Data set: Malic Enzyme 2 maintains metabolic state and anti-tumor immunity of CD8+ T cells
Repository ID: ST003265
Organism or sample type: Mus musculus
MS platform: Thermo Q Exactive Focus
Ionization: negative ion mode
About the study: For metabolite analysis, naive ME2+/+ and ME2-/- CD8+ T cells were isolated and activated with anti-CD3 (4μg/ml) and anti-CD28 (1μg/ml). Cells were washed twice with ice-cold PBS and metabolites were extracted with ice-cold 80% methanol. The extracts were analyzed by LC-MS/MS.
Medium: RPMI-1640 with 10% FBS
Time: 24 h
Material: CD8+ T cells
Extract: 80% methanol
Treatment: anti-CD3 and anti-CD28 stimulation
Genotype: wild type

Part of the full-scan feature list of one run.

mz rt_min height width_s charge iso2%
421.907 14.08 3.1e5 11 - -
362.962 14.08 2.5e5 7 - -
154.012 14.08 2.4e5 10 - -
307.956 14.08 2.3e5 8 - -
303.931 14.08 2.0e5 10 - -
380.934 14.08 1.9e5 7 - -
237.974 14.08 1.8e5 10 - -
78.959 14.08 1.8e5 7 - -
255.946 14.08 1.6e5 8 - -
312.985 14.08 1.5e5 6 - -
425.953 14.08 1.5e5 13 - -
503.854 14.08 1.5e5 10 - -
447.944 14.08 1.3e5 11 - -
216.997 14.08 1.3e5 28 - -
365.941 14.11 1.0e6 11 - -
349.967 14.11 4.0e5 8 - -
307.899 14.11 4.0e5 10 - -
463.918 14.11 3.8e5 11 - -
225.953 14.11 2.9e5 11 - -
230.008 14.11 2.8e5 10 - -
405.876 14.11 2.8e5 13 - -
367.939 14.11 2.2e5 11 - -
268.948 14.11 1.9e5 10 - -
214.021 14.11 1.8e5 10 - -
214.034 14.11 1.8e5 17 - -
342.018 14.11 1.7e5 15 - -
465.916 14.11 1.4e5 9 - -
519.885 14.11 1.3e5 11 - -
302.102 14.13 8.8e5 7 - -
414.095 14.13 6.6e5 6 - -
171.007 14.13 5.5e5 6 - -
512.072 14.13 2.7e5 6 - -
264.947 14.13 2.6e5 62 - -
156.996 14.13 2.6e5 10 - -
351.925 14.13 2.0e5 10 - -
83.025 14.15 1.1e6 20 - -
121.030 14.18 1.3e6 43 - -
115.040 14.18 7.7e5 156 - -
312.026 14.20 4.7e5 6 - -
457.021 14.20 4.6e5 7 - -
221.031 14.20 3.4e5 10 - -
353.078 14.20 3.3e5 6 - -
343.070 14.20 2.6e5 8 - -
348.001 14.20 2.2e5 7 - -
111.020 14.20 2.1e5 25 - -
103.040 14.20 2.0e5 39 - -
174.089 14.20 2.0e5 7 - -
131.083 14.20 1.9e5 10 - -
397.000 14.20 1.9e5 7 - -
156.964 14.20 1.8e5 20 - -
550.870 14.20 1.5e5 17 - -
159.966 14.20 1.4e5 22 - -
160.969 14.20 1.3e5 22 - -
644.032 14.23 2.1e6 6 1 8
302.534 14.23 2.0e6 6 - -
238.892 14.23 9.0e5 17 - -
681.987 14.23 5.9e5 6 - -
303.036 14.23 3.4e5 6 - -
426.869 14.23 2.3e5 13 - -
779.965 14.23 2.2e5 6 - -
358.013 14.23 1.9e5 11 - -
346.057 14.25 7.3e5 10 1 -
202.027 14.25 4.9e5 59 - -
128.960 14.25 2.6e5 24 - -
452.893 14.25 2.0e5 22 - -
392.938 14.27 4.1e5 19 - -
320.056 14.27 2.6e5 19 - -
450.846 14.27 2.6e5 14 - -
144.955 14.27 1.9e5 19 - -
550.898 14.27 1.7e5 13 - -
566.124 14.27 1.4e5 5 - -
434.814 14.27 1.4e5 14 - -
114.980 14.29 1.5e6 17 - -
194.937 14.29 1.4e6 5 - -
158.970 14.29 1.3e6 21 - -
98.956 14.29 1.2e6 5 - -
490.858 14.29 1.2e6 14 1 35
314.981 14.29 1.0e6 24 - -
332.869 14.29 9.9e5 5 - -
192.958 14.29 9.5e5 28 - -
428.848 14.29 9.1e5 5 - -
314.897 14.29 7.2e5 5 - -
288.860 14.29 6.7e5 5 - -
216.919 14.29 6.1e5 5 - -
316.855 14.29 5.4e5 5 - -
386.837 14.29 5.1e5 5 - -
234.892 14.29 4.8e5 5 - -
292.906 14.29 4.4e5 5 - -
212.958 14.29 4.3e5 14 - -
134.916 14.29 3.9e5 5 - -
194.928 14.29 3.7e5 5 - -
484.814 14.29 3.5e5 5 - -
370.806 14.29 3.5e5 5 - -
430.846 14.29 3.1e5 5 - -
468.783 14.29 2.7e5 5 - -
272.829 14.29 2.7e5 5 - -
510.935 14.29 2.6e5 17 - -
490.915 14.29 2.6e5 14 - -
137.996 14.29 2.5e5 24 - -
98.964 14.29 2.5e5 5 - -
175.996 14.29 1.7e5 59 - -
646.877 14.29 1.6e5 10 - -
185.119 14.29 1.6e5 76 - -
290.935 14.29 1.3e5 24 - -
452.902 14.29 1.3e5 13 - -
116.979 14.29 1.3e5 25 - -
310.935 14.32 1.8e6 14 1 19
408.912 14.32 1.8e6 13 1 33
450.923 14.32 1.2e6 14 1 36
506.889 14.32 8.3e5 14 1 33
588.835 14.32 8.0e5 14 1 38
448.848 14.32 7.1e5 15 - -
238.994 14.32 6.1e5 28 - -
412.958 14.32 5.2e5 21 - -
378.865 14.32 5.2e5 15 - -
370.947 14.32 5.1e5 22 - -
338.930 14.32 4.4e5 17 - -
276.848 14.32 4.0e5 14 - -
272.970 14.32 3.7e5 28 - -
328.891 14.32 3.7e5 17 - -
216.995 14.32 3.4e5 29 - -
394.897 14.32 3.3e5 14 - -
686.812 14.32 3.2e5 15 - -
296.919 14.32 3.2e5 11 - -
548.900 14.32 3.1e5 14 - -
116.072 14.32 2.9e5 39 - -
240.953 14.32 2.9e5 17 - -
468.924 14.32 2.8e5 17 - -
572.861 14.32 2.8e5 15 - -
388.913 14.32 2.7e5 22 - -
436.907 14.32 2.6e5 15 - -
476.843 14.32 2.6e5 15 - -
644.802 14.32 2.4e5 14 - -
314.804 14.32 2.4e5 12 - -
688.811 14.32 2.4e5 11 - -
574.819 14.32 2.3e5 14 - -
604.867 14.32 2.1e5 13 - -
548.823 14.32 2.0e5 14 - -
492.874 14.32 1.9e5 13 - -
628.770 14.32 1.9e5 11 - -
100.965 14.32 1.7e5 25 - -
394.860 14.32 1.6e5 24 - -
299.003 14.32 1.6e5 28 - -
336.854 14.32 1.6e5 17 - -
532.792 14.32 1.5e5 15 - -
252.893 14.34 9.2e5 17 - -
350.870 14.34 9.2e5 17 - -
334.839 14.34 7.9e5 17 - -
376.907 14.34 7.0e5 22 - -
336.972 14.34 6.1e5 21 - -
432.816 14.34 5.3e5 15 - -
280.888 14.34 4.9e5 18 - -
546.825 14.34 4.6e5 14 - -
434.949 14.34 3.3e5 21 - -
530.793 14.34 2.6e5 17 - -
254.891 14.34 2.1e5 17 - -
530.851 14.34 2.1e5 24 - -
132.947 14.34 2.0e5 20 - -
390.806 14.34 1.9e5 18 - -
670.839 14.34 1.8e5 11 - -
336.837 14.34 1.7e5 17 - -
378.905 14.34 1.7e5 23 - -
434.832 14.34 1.6e5 20 - -
286.880 14.34 1.6e5 18 - -
380.863 14.34 1.6e5 21 - -
157.019 14.34 1.5e5 14 - -
362.891 14.34 1.5e5 21 - -
646.800 14.34 1.5e5 11 - -
247.985 14.34 1.5e5 6 - -
418.800 14.34 1.4e5 12 - -
630.769 14.34 1.3e5 11 - -
278.930 14.36 8.9e5 23 - -
156.988 14.36 4.5e5 5 - -
640.961 14.36 4.0e5 5 - -
156.995 14.36 3.4e5 10 - -
354.916 14.36 3.4e5 26 - -
474.884 14.36 3.3e5 19 - -
355.138 14.36 1.9e5 5 - -
312.905 14.36 1.5e5 18 - -
603.005 14.39 1.7e6 7 1 -
392.018 14.39 1.3e6 5 - -
236.862 14.39 1.0e6 15 - -
160.950 14.39 6.6e5 22 - -
429.974 14.39 5.3e5 5 - -
323.029 14.39 3.7e5 8 - -
334.896 14.39 3.6e5 18 - -
116.960 14.39 3.0e5 13 - -
230.914 14.39 2.7e5 21 - -
238.860 14.39 2.5e5 15 - -
432.874 14.39 2.3e5 19 - -
374.774 14.39 1.8e5 15 - -
219.000 14.39 1.7e5 64 - -
320.823 14.39 1.5e5 17 - -
280.928 14.39 1.4e5 23 - -
587.031 14.39 1.3e5 7 - -
578.011 14.41 1.1e6 7 1 -
760.081 14.41 5.4e5 5 - -
115.004 14.41 5.2e5 8 - -
300.050 14.41 3.4e5 7 - -
209.010 14.41 3.3e5 8 - -
675.988 14.41 3.2e5 5 - -
292.828 14.41 2.4e5 9 - -
256.939 14.41 2.2e5 19 - -
301.218 14.41 2.0e5 274 - -
416.842 14.41 2.0e5 21 - -
117.020 14.41 1.9e5 9 - -
159.015 14.41 1.9e5 61 - -
242.221 14.41 1.6e5 304 - -
165.020 14.41 1.5e5 7 - -
376.023 14.43 1.9e6 5 1 -
127.001 14.43 1.4e6 77 - -
413.979 14.43 6.7e5 5 - -
220.888 14.43 5.0e5 7 - -
236.919 14.43 4.3e5 11 - -
318.865 14.43 3.4e5 8 - -
347.041 14.43 2.9e5 8 - -
274.105 14.43 2.0e5 7 - -
290.968 14.43 1.9e5 5 - -
374.831 14.43 1.5e5 12 - -
358.800 14.43 1.4e5 5 - -
99.006 14.45 8.7e5 9 - -
371.539 14.45 6.5e5 5 - -
161.046 14.45 6.4e5 11 - -
629.136 14.45 5.0e5 5 - -
398.005 14.45 4.0e5 5 - -
276.854 14.45 1.8e5 11 - -
217.010 14.45 1.7e5 13 - -
221.013 14.45 1.4e5 7 - -
262.956 14.47 1.2e6 5 - -
360.049 14.47 1.0e6 5 - -
333.060 14.47 9.0e5 5 - -
220.945 14.47 6.2e5 4 - -
76.970 14.47 6.0e5 27 - -
375.039 14.47 5.6e5 4 - -
256.996 14.47 4.8e5 5 - -
272.089 14.47 4.7e5 7 - -
360.934 14.47 3.6e5 8 - -
261.060 14.47 3.5e5 4 - -
225.062 14.47 3.1e5 11 - -
176.984 14.50 1.2e6 8 - -
259.023 14.50 6.8e5 7 - -
322.045 14.50 4.8e5 4 - -
88.988 14.52 1.2e6 12 - -
320.998 14.52 6.9e5 24 - -
396.909 14.52 6.9e5 5 - -
276.950 14.52 6.3e5 6 - -
300.930 14.52 5.3e5 8 - -
232.903 14.54 2.2e6 5 - -
374.844 14.54 1.9e6 7 - -
352.862 14.54 1.8e6 6 - -
516.785 14.54 1.6e6 7 - -
396.826 14.54 1.6e6 7 - -
276.941 14.54 1.5e6 12 - -
472.821 14.54 1.4e6 6 - -
240.948 14.54 1.1e6 15 - -
254.959 14.54 9.4e5 9 - -
278.932 14.54 7.3e5 16 - -
560.749 14.54 7.2e5 10 - -
236.949 14.54 6.9e5 10 - -
450.839 14.54 5.9e5 6 - -
292.915 14.54 4.1e5 6 - -
494.803 14.56 1.8e6 6 - -
158.926 14.56 1.6e6 6 - -
300.867 14.56 1.5e6 7 - -
532.842 14.56 1.4e6 6 - -
292.924 14.56 1.4e6 5 - -
636.745 14.56 1.3e6 4 - -
438.837 14.56 1.3e6 6 - -
614.762 14.56 1.2e6 6 - -
592.781 14.56 1.2e6 5 - -
366.920 14.56 1.0e6 10 - -
356.834 14.56 1.0e6 7 - -
154.929 14.56 9.9e5 6 - -
344.831 14.56 9.4e5 7 - -
80.963 14.56 9.2e5 15 - -
470.801 14.56 8.4e5 6 - -
658.726 14.56 8.3e5 6 - -
118.952 14.56 8.3e5 7 - -
316.910 14.56 7.2e5 5 - -
680.708 14.56 7.1e5 8 - -
480.833 14.56 6.8e5 5 - -
334.851 14.56 5.4e5 5 - -
260.964 14.56 4.6e5 8 - -
538.809 14.58 2.3e6 5 - -
560.791 14.58 2.3e6 5 - -
429.841 14.58 2.0e6 6 - -
266.906 14.58 1.9e6 8 - -
587.797 14.58 1.9e6 5 - -
609.779 14.58 1.8e6 5 - -
724.755 14.58 1.8e6 7 - -
448.840 14.58 1.6e6 8 - -
516.827 14.58 1.6e6 6 - -
467.838 14.58 1.6e6 6 - -
460.818 14.58 1.5e6 7 - -
631.761 14.58 1.5e6 6 - -
426.858 14.58 1.4e6 9 - -
669.759 14.58 1.3e6 5 - -
707.756 14.58 1.3e6 5 - -
338.892 14.58 1.2e6 7 - -
218.933 14.58 1.2e6 8 - -
538.767 14.58 1.0e6 7 - -
647.777 14.58 9.6e5 5 - -
155.002 14.58 9.0e5 6 - -
404.876 14.58 8.9e5 5 - -
560.833 14.58 8.8e5 9 - -
557.787 14.58 7.7e5 6 - -
582.814 14.60 2.3e6 8 - -
533.784 14.60 2.3e6 6 - -
686.716 14.60 2.3e6 7 - -
306.898 14.60 2.2e6 11 - -
503.815 14.60 2.1e6 6 - -
784.693 14.60 2.1e6 6 - -
593.764 14.60 2.0e6 7 - -
571.781 14.60 2.0e6 6 - -
604.755 14.60 1.9e6 5 - -
585.777 14.60 1.8e6 5 - -
658.768 14.60 1.8e6 5 - -
806.676 14.60 1.7e6 5 - -
563.795 14.60 1.6e6 5 - -
544.817 14.60 1.6e6 6 - -
388.902 14.60 1.2e6 8 - -
482.801 14.60 1.1e6 6 - -
242.882 14.60 1.0e6 9 - -
458.852 14.60 8.8e5 5 - -
465.901 14.60 8.0e5 7 - -
459.810 14.60 7.8e5 6 - -
130.088 14.60 7.1e5 23 - -
686.799 14.62 2.4e6 7 - -
391.843 14.62 2.4e6 7 - -
544.859 14.62 2.3e6 7 - -
473.846 14.62 2.3e6 6 - -
288.888 14.62 2.3e6 9 - -
768.719 14.62 2.2e6 6 - -
514.806 14.62 2.2e6 7 - -
495.870 14.62 2.1e6 6 - -
626.862 14.62 2.0e6 8 - -
746.737 14.62 2.0e6 7 - -
384.823 14.62 1.9e6 8 - -
555.808 14.62 1.9e6 7 - -
443.836 14.62 1.8e6 6 - -
421.854 14.62 1.6e6 7 - -
607.842 14.62 1.5e6 7 - -
470.822 14.62 1.5e6 7 - -
653.743 14.62 1.5e6 7 - -
596.810 14.62 1.5e6 7 - -
574.786 14.62 1.4e6 5 - -
664.818 14.62 1.3e6 6 - -
850.723 14.62 1.3e6 6 - -
604.797 14.62 1.2e6 7 - -
473.804 14.62 1.1e6 7 - -
443.877 14.62 9.5e5 6 - -
262.897 14.62 8.8e5 7 - -
626.820 14.62 6.0e5 6 - -
454.868 14.64 2.3e6 5 - -
536.872 14.64 2.2e6 5 - -
448.005 14.64 2.2e6 7 - -
812.850 14.64 2.1e6 8 - -
242.966 14.64 2.1e6 16 - -
446.881 14.64 2.1e6 7 - -
588.864 14.64 2.0e6 5 - -
186.939 14.64 1.9e6 13 - -
547.863 14.64 1.9e6 5 - -
604.880 14.64 1.7e6 9 - -
670.826 14.64 1.6e6 9 - -
872.788 14.64 1.4e6 6 - -
637.811 14.64 1.4e6 5 - -
577.831 14.64 1.3e6 6 - -
629.866 14.64 1.3e6 6 - -
544.942 14.64 1.1e6 8 - -
398.022 14.64 1.0e6 7 - -
711.869 14.64 9.9e5 5 - -
530.008 14.64 9.0e5 6 - -
552.825 14.64 9.0e5 8 - -
116.973 14.64 8.5e5 49 - -
536.830 14.64 8.2e5 5 - -
358.945 14.64 7.6e5 12 - -
413.867 14.64 6.9e5 6 - -
444.845 14.64 6.9e5 7 - -
384.907 14.64 4.4e5 6 - -
569.928 14.66 2.3e6 8 - -
324.885 14.66 2.2e6 10 - -
574.890 14.66 2.2e6 9 - -
752.828 14.66 2.2e6 8 - -
655.110 14.66 2.0e6 8 - -
834.832 14.66 2.0e6 9 - -
539.917 14.66 1.7e6 5 - -
916.835 14.66 1.7e6 6 - -
454.931 14.66 1.6e6 13 - -
670.868 14.66 1.4e6 7 - -
681.900 14.66 1.2e6 8 - -
439.024 14.66 1.1e6 5 - -
426.936 14.66 8.9e5 14 - -
569.886 14.66 7.6e5 5 - -
708.864 14.66 7.2e5 7 - -
640.899 14.68 1.6e6 7 - -
487.925 14.68 1.6e6 8 - -
590.943 14.68 1.6e6 13 - -
322.951 14.68 1.5e6 16 - -
566.924 14.68 1.2e6 8 - -
154.028 14.68 1.1e6 7 - -
